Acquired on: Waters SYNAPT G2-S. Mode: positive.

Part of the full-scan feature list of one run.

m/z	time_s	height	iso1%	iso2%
393.100	44	2.4e3	-	-
453.125	44	2.2e3	-	-
276.108	44	1.9e3	-	-
186.112	44	1.9e3	-	-
319.161	44	1.7e3	-	-
216.123	44	1.6e3	-	-
144.114	44	1.4e3	-	-
272.113	44	1.4e3	-	-
203.103	44	1.4e3	-	-
288.105	44	1.1e3	-	-
267.098	44	9.6e2	-	-
246.133	44	7.4e2	-	-
209.092	44	6.9e2	-	-
163.061	44	6.8e2	-	-
256.130	44	6.3e2	-	-
315.155	44	5.5e2	-	-
274.128	44	5.4e2	-	-
166.097	45	7.1e3	-	-
283.041	45	3.5e3	-	-
144.066	45	3.1e3	-	-
314.035	45	2.1e3	-	-
353.084	45	2.0e3	-	-
226.069	45	1.8e3	-	-
112.040	45	1.7e3	-	-
102.055	45	1.6e3	-	-
186.076	45	1.5e3	-	-
275.073	45	8.8e2	-	-
314.107	45	7.7e2	-	-
167.118	45	5.6e2	-	-
274.093	45	5.2e2	-	-
241.129	46	7.6e3	-	-
122.060	46	7.3e3	-	-
224.091	46	7.0e3	-	-
121.040	46	5.9e3	-	-
169.061	46	4.5e3	-	-
330.059	46	4.2e3	-	-
303.155	46	3.9e3	-	-
533.219	46	3.8e3	-	-
264.054	46	3.4e3	-	-
345.092	46	2.8e3	-	-
196.072	46	2.7e3	-	-
208.063	46	2.6e3	-	-
124.076	46	2.4e3	-	-
162.058	46	2.2e3	-	-
246.108	46	1.7e3	-	-
207.063	46	1.6e3	-	-
188.091	46	1.5e3	-	-
146.081	46	1.4e3	-	-
218.049	46	1.4e3	-	-
139.003	46	1.2e3	-	-
152.034	46	1.2e3	-	-
256.117	46	8.9e2	-	-
371.011	46	8.3e2	-	-
214.107	46	6.1e2	-	-
359.156	46	5.8e2	-	-
162.076	46	5.4e2	-	-
134.060	46	4.7e2	-	-
342.118	47	7.3e3	14	-
113.024	47	5.0e3	-	-
230.158	47	4.4e3	-	-
230.114	47	4.1e3	-	-
327.012	47	3.7e3	-	-
143.118	47	2.8e3	-	-
127.061	47	2.1e3	-	-
190.072	47	1.6e3	-	-
180.102	47	1.5e3	-	-
148.061	47	1.2e3	-	-
226.118	47	1.1e3	-	-
162.022	47	1.1e3	-	-
292.139	47	9.3e2	-	-
181.098	47	8.7e2	-	-
197.006	47	7.7e2	-	-
136.039	47	7.0e2	-	-
228.028	47	7.0e2	-	-
177.033	47	6.8e2	-	-
197.080	47	4.4e2	-	-
274.140	47	4.2e2	-	-
147.077	47	4.1e2	-	-
160.108	48	7.9e3	-	-
126.055	48	7.0e3	-	-
159.077	48	6.9e3	-	-
240.096	48	6.5e3	-	-
276.089	48	5.1e3	-	-
501.120	48	3.7e3	-	-
517.095	48	3.6e3	-	-
227.102	48	3.2e3	-	-
312.111	48	3.0e3	-	-
496.164	48	2.9e3	-	-
316.103	48	2.8e3	-	-
113.071	48	2.8e3	-	-
201.087	48	2.6e3	-	-
220.129	48	2.5e3	-	-
115.087	48	2.4e3	-	-
218.114	48	1.9e3	-	-
135.005	48	1.8e3	-	-
246.097	48	1.8e3	-	-
238.072	48	1.7e3	-	-
242.063	48	1.7e3	-	-
182.047	48	1.4e3	-	-
246.041	48	1.2e3	-	-
303.118	48	1.1e3	-	-
260.160	48	1.1e3	-	-
244.129	48	1.1e3	-	-
242.102	48	8.7e2	-	-
262.128	49	5.6e3	-	-
158.129	49	4.8e3	-	-
152.057	49	4.6e3	-	-
430.198	49	4.4e3	-	-
443.115	49	3.7e3	-	-
262.092	49	3.7e3	-	-
233.113	49	3.6e3	-	-
165.065	49	3.5e3	-	-
370.073	49	3.0e3	-	-
150.055	49	2.7e3	-	-
459.089	49	2.6e3	-	-
227.091	49	1.7e3	-	-
177.055	49	1.3e3	-	-
242.114	49	1.2e3	-	-
185.128	49	1.1e3	-	-
184.097	49	1.0e3	-	-
305.123	49	7.2e2	-	-
210.076	49	5.6e2	-	-
456.153	51	7.0e3	-	-
261.094	51	6.5e3	-	-
304.150	51	6.5e3	-	-
474.163	51	6.1e3	22	-
301.150	51	5.2e3	-	-
184.108	51	4.8e3	-	-
319.097	51	3.6e3	-	-
217.118	51	3.3e3	-	-
295.129	51	3.3e3	-	-
243.098	51	3.2e3	-	-
122.025	51	2.8e3	-	-
472.108	51	2.7e3	-	-
184.060	51	2.6e3	-	-
166.050	51	2.3e3	-	-
253.082	51	1.9e3	-	-
275.160	51	1.8e3	-	-
306.155	51	1.5e3	-	-
204.087	51	1.4e3	-	-
199.022	51	1.3e3	-	-
199.108	51	1.2e3	-	-
140.034	51	1.1e3	-	-
288.118	51	1.1e3	-	-
206.049	51	5.1e2	-	-
159.029	51	4.4e2	-	-
167.071	52	5.8e3	-	-
314.123	52	5.7e3	-	-
180.052	52	5.5e3	-	-
383.094	52	4.9e3	-	-
399.069	52	4.0e3	-	-
256.081	52	2.9e3	-	-
617.240	52	2.2e3	-	-
186.022	52	2.2e3	-	-
250.038	52	2.1e3	-	-
245.150	52	2.1e3	-	-
253.118	52	9.6e2	-	-
149.061	52	8.3e2	-	-
220.061	52	7.1e2	-	-
198.113	52	5.7e2	-	-
194.067	52	5.5e2	-	-
260.150	52	5.5e2	-	-
310.101	52	4.6e2	-	-
300.119	52	4.5e2	-	-
238.093	53	6.7e3	-	-
147.044	53	6.2e3	-	-
384.151	53	5.9e3	20	-
156.065	53	5.1e3	-	-
264.053	53	4.8e3	11	-
164.057	53	2.7e3	-	-
200.038	53	2.7e3	-	-
326.124	53	2.3e3	-	-
170.045	53	2.3e3	-	-
124.040	53	2.1e3	-	-
100.076	53	1.4e3	-	-
332.098	53	1.3e3	-	-
220.083	53	1.3e3	-	-
160.043	53	1.2e3	-	-
354.079	53	9.5e2	-	-
275.123	53	6.9e2	-	-
304.138	53	6.5e2	-	-
216.032	54	7.8e3	-	-
160.108	54	5.8e3	-	-
289.139	54	4.8e3	-	-
200.103	54	4.1e3	-	-
284.024	54	3.8e3	-	-
197.092	54	2.9e3	-	-
343.162	54	2.1e3	-	-
229.032	54	1.9e3	-	-
527.130	54	1.8e3	-	-
218.048	54	1.7e3	-	-
180.102	54	1.7e3	-	-
179.081	54	1.7e3	-	-
143.082	54	1.6e3	-	-
275.007	54	1.6e3	-	-
528.124	54	1.2e3	-	-
347.157	54	1.2e3	-	-
345.015	54	1.0e3	-	-
229.129	55	7.4e3	-	-
177.102	55	6.8e3	-	-
